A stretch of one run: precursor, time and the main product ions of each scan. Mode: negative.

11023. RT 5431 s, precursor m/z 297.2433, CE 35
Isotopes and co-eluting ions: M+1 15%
113.0992 ... 29, 169.1460 ... 90, 171.0716 ... 219, 179.1626 ... 39, 183.1228 ... 295, 185.1573 ... 310, 197.2119 ... 296, 223.2835 ... 30, 251.2825 ... 87, 261.1894 ... 24, 279.2725 ... 999

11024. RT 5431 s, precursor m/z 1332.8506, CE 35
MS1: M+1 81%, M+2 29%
437.4695 ... 118, 439.5366 ... 293, 834.5565 ... 385, 895.6058 ... 999, 1271.7278 ... 395, 1287.3910 ... 211, 1310.1182 ... 880

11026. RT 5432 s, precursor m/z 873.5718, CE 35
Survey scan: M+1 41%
375.4030 ... 27, 436.3196 ... 999, 437.2568 ... 47

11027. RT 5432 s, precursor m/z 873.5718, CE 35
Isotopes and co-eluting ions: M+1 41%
297.3689 ... 68, 379.4164 ... 59, 409.3505 ... 304, 437.8143 ... 999, 448.2286 ... 120, 551.4625 ... 204, 593.2855 ... 276, 608.4420 ... 374, 659.8129 ... 175, 709.3781 ... 229, 761.7322 ... 97, 769.8643 ... 147, 775.6833 ... 104, 815.5932 ... 217, 831.5464 ... 239, 845.3026 ... 174, 857.5035 ... 259

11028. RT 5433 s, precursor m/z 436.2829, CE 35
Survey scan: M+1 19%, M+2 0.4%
139.9784 ... 99, 152.9975 ... 23, 196.0021 ... 999, 197.0423 ... 386, 198.1094 ... 149, 240.2964 ... 234, 375.3219 ... 129, 376.3337 ... 816, 377.3914 ... 345, 394.3753 ... 44

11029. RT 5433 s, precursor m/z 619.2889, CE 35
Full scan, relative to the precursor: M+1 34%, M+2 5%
223.0277 ... 212, 241.0182 ... 319, 259.1850 ... 123, 303.3558 ... 420, 315.1417 ... 999, 333.1885 ... 93

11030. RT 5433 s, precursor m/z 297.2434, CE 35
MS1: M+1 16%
169.1428 ... 66, 171.0403 ... 263, 179.1570 ... 34, 183.1329 ... 161, 185.0514 ... 393, 197.1361 ... 292, 261.3287 ... 26, 279.2385 ... 999

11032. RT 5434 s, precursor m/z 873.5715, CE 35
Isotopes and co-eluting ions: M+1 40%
283.2197 ... 352, 419.2423 ... 334, 436.1589 ... 226, 438.4868 ... 457, 483.3808 ... 272, 604.4758 ... 366, 856.6772 ... 999, 857.3480 ... 578

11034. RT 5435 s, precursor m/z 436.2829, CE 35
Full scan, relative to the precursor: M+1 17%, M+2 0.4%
139.9242 ... 87, 152.8887 ... 23, 195.9814 ... 999, 197.0137 ... 342, 198.1172 ... 76, 239.2480 ... 68, 240.2802 ... 202, 241.2319 ... 37, 375.3482 ... 114, 376.3144 ... 801, 377.2733 ... 230, 394.3220 ... 22

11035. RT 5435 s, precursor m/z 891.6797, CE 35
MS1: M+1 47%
356.9449 ... 104, 360.2275 ... 633, 428.1639 ... 173, 436.8455 ... 999, 437.7133 ... 479, 438.6594 ... 84, 547.5096 ... 213, 553.6312 ... 67, 686.3639 ... 158, 713.7136 ... 224, 742.6339 ... 127, 827.1418 ... 744, 873.6638 ... 505, 876.2480 ... 127

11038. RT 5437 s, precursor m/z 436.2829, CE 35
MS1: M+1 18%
139.9501 ... 108, 152.8498 ... 27, 195.9746 ... 999, 375.3153 ... 839, 393.3938 ... 44

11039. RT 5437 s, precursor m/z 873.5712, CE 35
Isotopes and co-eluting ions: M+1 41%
431.5153 ... 198, 436.4951 ... 183, 438.4551 ... 999, 531.3908 ... 207, 577.0971 ... 232, 683.4265 ... 264, 697.5729 ... 162, 767.1579 ... 256, 779.4543 ... 214, 788.1535 ... 270, 815.1089 ... 435, 816.1967 ... 187, 831.4581 ... 636, 837.4291 ... 255

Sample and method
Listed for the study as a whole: food metagenome, blank sample
Mass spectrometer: LTQ-FT (Thermo Fisher Scientific)
Sample: food: Pork sausage Vienna; organism: food metagenome
Data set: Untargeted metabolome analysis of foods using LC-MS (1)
